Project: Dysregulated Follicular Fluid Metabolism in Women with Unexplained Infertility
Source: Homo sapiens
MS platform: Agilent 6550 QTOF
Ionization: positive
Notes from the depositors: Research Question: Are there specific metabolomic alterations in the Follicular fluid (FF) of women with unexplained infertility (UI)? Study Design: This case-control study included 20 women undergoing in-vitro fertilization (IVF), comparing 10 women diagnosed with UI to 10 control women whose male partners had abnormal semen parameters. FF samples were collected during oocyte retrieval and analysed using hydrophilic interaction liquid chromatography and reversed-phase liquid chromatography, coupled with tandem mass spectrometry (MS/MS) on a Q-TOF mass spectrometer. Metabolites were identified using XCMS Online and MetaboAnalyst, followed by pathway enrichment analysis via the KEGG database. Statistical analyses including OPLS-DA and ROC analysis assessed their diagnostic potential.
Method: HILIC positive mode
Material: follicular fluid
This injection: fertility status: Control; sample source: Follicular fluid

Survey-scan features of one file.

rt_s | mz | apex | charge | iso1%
705 | 172.1503 | 2.6e3 | - | -
705 | 356.1689 | 1.7e3 | - | -
705 | 436.1872 | 1.5e3 | - | -
705 | 247.0402 | 1.2e3 | - | -
705 | 320.1289 | 1.2e3 | - | -
705 | 347.0278 | 1.1e3 | - | -
711 | 258.1419 | 2.2e3 | - | -
711 | 201.0981 | 1.8e3 | - | -
711 | 611.2812 | 1.5e3 | - | -
711 | 325.0467 | 1.3e3 | - | -
711 | 378.1294 | 1.3e3 | - | -
711 | 376.2240 | 9.0e2 | - | -
714 | 362.1699 | 5.1e3 | - | -
714 | 155.0433 | 2.6e3 | - | -
714 | 367.1677 | 2.2e3 | - | -
714 | 115.0494 | 2.0e3 | - | -
714 | 349.1563 | 1.7e3 | - | -
714 | 378.2026 | 1.4e3 | - | -
714 | 225.1308 | 1.2e3 | - | -
714 | 488.2486 | 1.0e3 | - | -
718 | 197.1321 | 1.3e3 | - | -
718 | 108.0792 | 1.1e3 | - | -
718 | 121.0743 | 1.1e3 | - | -
718 | 208.0795 | 9.5e2 | - | -
722 | 255.0986 | 4.9e3 | - | -
722 | 309.1798 | 3.4e3 | - | -
722 | 381.2120 | 2.1e3 | - | -
722 | 204.1205 | 1.6e3 | - | -
727 | 339.1924 | 2.2e3 | - | -
727 | 273.0882 | 1.3e3 | - | -
727 | 137.0681 | 1.2e3 | - | -
727 | 308.9811 | 1.2e3 | - | -
727 | 115.0193 | 9.6e2 | - | -
730 | 265.1544 | 1.1e3 | - | -
730 | 213.1593 | 1.1e3 | - | -
730 | 126.1262 | 9.2e2 | - | -
736 | 202.0805 | 3.8e3 | - | -
736 | 203.0823 | 2.1e3 | - | -
736 | 314.1570 | 1.7e3 | - | -
736 | 319.1636 | 1.4e3 | - | -
736 | 144.0632 | 1.2e3 | - | -
736 | 101.0944 | 1.1e3 | - | -
739 | 211.0671 | 4.4e3 | - | -
739 | 114.0642 | 3.8e3 | - | -
739 | 153.0643 | 2.2e3 | - | -
739 | 113.0704 | 2.2e3 | - | -
739 | 260.0708 | 2.2e3 | - | -
739 | 173.0752 | 2.0e3 | - | -
739 | 169.0950 | 2.0e3 | - | -
739 | 465.2400 | 1.6e3 | - | -
739 | 389.1806 | 1.1e3 | - | -
744 | 142.1208 | 5.5e3 | - | -
744 | 196.0588 | 1.8e3 | - | -
744 | 240.0882 | 1.5e3 | - | -
744 | 260.0923 | 1.3e3 | - | -
747 | 142.9995 | 4.5e3 | - | -
747 | 269.1132 | 2.0e3 | - | -
747 | 294.1159 | 2.0e3 | - | -
747 | 265.0481 | 1.7e3 | - | -
747 | 178.0241 | 1.5e3 | - | -
747 | 291.0635 | 1.4e3 | - | -
752 | 273.1055 | 7.5e3 | 1 | 21
752 | 189.0850 | 4.9e3 | - | -
752 | 172.0584 | 3.9e3 | - | -
752 | 225.0847 | 3.2e3 | - | -
752 | 110.0347 | 2.1e3 | - | -
752 | 138.0539 | 1.9e3 | - | -
752 | 208.0588 | 1.9e3 | - | -
752 | 135.0474 | 1.6e3 | - | -
752 | 144.1010 | 1.3e3 | - | -
752 | 384.2275 | 1.2e3 | - | -
752 | 362.2079 | 1.1e3 | - | -
752 | 418.1616 | 1.1e3 | - | -
755 | 205.0258 | 3.3e3 | - | -
755 | 306.1499 | 2.7e3 | - | -
755 | 227.0072 | 2.6e3 | - | -
755 | 201.0413 | 2.1e3 | - | -
755 | 356.1659 | 2.0e3 | - | -
755 | 282.1156 | 1.9e3 | - | -
755 | 174.1466 | 1.8e3 | - | -
755 | 101.1054 | 1.6e3 | - | -
755 | 114.0533 | 1.5e3 | - | -
755 | 227.1172 | 1.3e3 | - | -
755 | 269.1525 | 1.3e3 | - | -
755 | 305.1508 | 1.2e3 | - | -
755 | 399.2114 | 1.0e3 | - | -
755 | 446.2389 | 1.0e3 | - | -
760 | 119.0883 | 5.5e3 | - | -
760 | 288.1403 | 2.5e3 | - | -
760 | 339.1842 | 2.3e3 | - | -
760 | 436.2471 | 2.0e3 | - | -
760 | 396.2222 | 1.9e3 | - | -
760 | 171.0554 | 1.5e3 | - | -
760 | 361.1538 | 1.4e3 | - | -
760 | 157.0776 | 1.3e3 | - | -
760 | 349.0803 | 1.0e3 | - | -
764 | 264.1035 | 2.4e3 | - | -
764 | 367.2002 | 1.9e3 | - | -
764 | 333.1762 | 1.6e3 | - | -
764 | 420.1939 | 1.5e3 | - | -
764 | 156.1108 | 1.5e3 | - | -
764 | 183.1104 | 1.3e3 | - | -
764 | 274.0904 | 1.2e3 | - | -
769 | 314.0820 | 2.1e3 | - | -
769 | 175.0364 | 1.9e3 | - | -
769 | 185.0668 | 1.8e3 | - | -
769 | 217.1331 | 1.6e3 | - | -
769 | 136.0722 | 1.4e3 | - | -
769 | 284.0781 | 1.4e3 | - | -
769 | 233.0842 | 1.2e3 | - | -
769 | 376.2214 | 1.2e3 | - | -
772 | 270.1036 | 3.2e3 | - | -
772 | 585.2645 | 2.9e3 | - | -
772 | 267.1327 | 1.7e3 | - | -
772 | 317.1128 | 1.5e3 | - | -
772 | 229.1152 | 1.5e3 | - | -
772 | 127.0219 | 1.5e3 | - | -
772 | 132.0747 | 1.4e3 | - | -
772 | 412.0525 | 1.2e3 | - | -
772 | 378.2041 | 1.2e3 | - | -
772 | 530.3056 | 1.1e3 | - | -
777 | 129.9922 | 2.7e3 | - | -
777 | 258.1062 | 1.9e3 | - | -
777 | 325.1801 | 1.7e3 | - | -
777 | 127.0714 | 1.7e3 | - | -
777 | 344.1268 | 1.0e3 | - | -
777 | 247.1645 | 9.9e2 | - | -
780 | 152.0693 | 2.7e3 | - | -
780 | 424.2523 | 2.2e3 | - | -
780 | 292.0905 | 1.7e3 | - | -
780 | 766.5234 | 1.4e3 | - | -
780 | 483.2599 | 1.3e3 | - | -
780 | 218.0501 | 1.2e3 | - | -
780 | 196.0986 | 1.1e3 | - | -
785 | 305.1110 | 4.0e3 | - | -
785 | 277.0919 | 3.2e3 | - | -
785 | 370.2032 | 2.2e3 | - | -
785 | 114.1013 | 1.6e3 | - | -
785 | 341.2170 | 1.5e3 | - | -
785 | 449.2430 | 1.5e3 | - | -
785 | 412.2538 | 1.5e3 | - | -
785 | 417.2117 | 1.5e3 | - | -
785 | 222.1103 | 1.4e3 | - | -
785 | 420.2292 | 1.1e3 | - | -
789 | 146.0427 | 4.2e3 | - | -
789 | 110.0586 | 2.9e3 | - | -
789 | 290.1184 | 2.0e3 | - | -
789 | 483.2892 | 1.4e3 | - | -
789 | 211.1466 | 1.4e3 | - | -
794 | 317.0921 | 2.7e3 | - | -
794 | 567.2761 | 1.2e3 | - | -
794 | 586.2680 | 1.1e3 | - | -
794 | 462.1032 | 1.1e3 | - | -
797 | 367.1670 | 3.0e3 | - | -
797 | 247.1237 | 2.8e3 | - | -
797 | 296.1289 | 2.3e3 | - | -
797 | 259.1081 | 2.0e3 | - | -
797 | 323.0638 | 1.7e3 | - | -
797 | 347.0208 | 1.2e3 | - | -
797 | 115.0191 | 1.2e3 | - | -
797 | 244.1153 | 1.1e3 | - | -
797 | 540.2842 | 1.0e3 | - | -
802 | 102.0535 | 7.4e3 | - | -
802 | 403.0057 | 6.3e3 | - | -
802 | 361.0927 | 3.9e3 | - | -
802 | 586.9968 | 3.9e3 | - | -
802 | 233.1107 | 3.9e3 | - | -
802 | 565.0142 | 3.5e3 | - | -
802 | 169.0331 | 3.4e3 | - | -
802 | 206.0998 | 3.3e3 | - | -
802 | 375.0067 | 3.2e3 | - | -
802 | 205.0855 | 2.0e3 | - | -
802 | 268.1553 | 2.0e3 | - | -
802 | 571.0239 | 2.0e3 | - | -
802 | 451.2499 | 1.8e3 | - | -
802 | 433.0486 | 1.6e3 | - | -
802 | 260.0937 | 1.2e3 | - | -
802 | 141.0353 | 1.2e3 | - | -
802 | 187.0771 | 1.2e3 | - | -
805 | 212.9968 | 6.1e3 | - | -
805 | 396.9887 | 3.8e3 | - | -
805 | 307.1280 | 2.1e3 | - | -
805 | 381.0200 | 1.9e3 | - | -
805 | 152.0459 | 1.8e3 | - | -
805 | 584.2568 | 1.6e3 | - | -
805 | 494.9643 | 1.6e3 | - | -
805 | 549.0390 | 1.5e3 | - | -
805 | 449.2395 | 1.4e3 | - | -
805 | 455.0312 | 1.1e3 | - | -
810 | 330.1447 | 4.6e3 | - | -
810 | 188.0898 | 4.0e3 | - | -
810 | 593.0136 | 2.8e3 | - | -
810 | 418.9740 | 2.2e3 | - | -
810 | 310.9731 | 2.2e3 | - | -
810 | 128.0689 | 2.0e3 | - | -
810 | 326.9385 | 1.4e3 | - | -
810 | 273.0875 | 1.3e3 | - | -
813 | 391.1670 | 4.3e3 | - | -
813 | 394.2034 | 3.3e3 | - | -
813 | 290.0771 | 2.2e3 | - | -
